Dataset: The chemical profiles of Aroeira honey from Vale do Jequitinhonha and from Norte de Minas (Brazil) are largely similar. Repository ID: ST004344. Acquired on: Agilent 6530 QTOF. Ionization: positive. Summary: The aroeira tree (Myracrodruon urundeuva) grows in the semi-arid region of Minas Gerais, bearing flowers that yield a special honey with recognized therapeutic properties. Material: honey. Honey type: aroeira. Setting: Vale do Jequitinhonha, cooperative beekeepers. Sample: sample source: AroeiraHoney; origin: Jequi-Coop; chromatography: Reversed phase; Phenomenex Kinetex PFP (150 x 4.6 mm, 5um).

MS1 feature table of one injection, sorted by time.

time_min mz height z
10.08 155.035 2.4e3 -
10.08 127.039 1.9e3 -
10.08 211.095 1.8e3 -
10.08 119.049 1.0e3 -
10.08 441.297 9.6e2 -
10.09 151.113 2.2e3 -
10.09 365.111 1.2e3 -
10.10 367.130 2.7e3 -
10.10 132.045 2.5e3 -
10.10 329.172 1.9e3 1
10.10 315.159 1.5e3 -
10.10 323.058 1.1e3 -
10.11 255.110 2.7e3 -
10.11 343.127 1.4e3 -
10.11 109.029 1.1e3 -
10.11 383.097 3.9e3 1
10.11 206.082 3.7e3 -
10.11 158.060 3.5e3 -
10.11 150.091 3.2e3 -
10.11 136.077 2.6e3 -
10.11 133.064 2.5e3 -
10.11 367.074 2.3e3 -
10.11 231.078 2.1e3 -
10.11 162.092 1.9e3 -
10.11 176.070 1.8e3 -
10.11 413.061 1.6e3 -
10.11 150.125 1.5e3 -
10.12 148.076 3.1e3 -
10.12 311.112 2.5e3 -
10.12 367.077 2.0e3 -
10.12 215.125 1.5e3 -
10.12 135.080 1.4e3 -
10.12 184.006 1.3e3 -
10.12 289.156 1.1e3 -
10.12 238.045 1.1e3 -
10.13 300.124 3.3e3 -
10.13 423.087 2.5e3 -
10.13 146.060 2.0e3 -
10.13 160.076 1.1e3 -
10.13 107.049 1.1e3 -
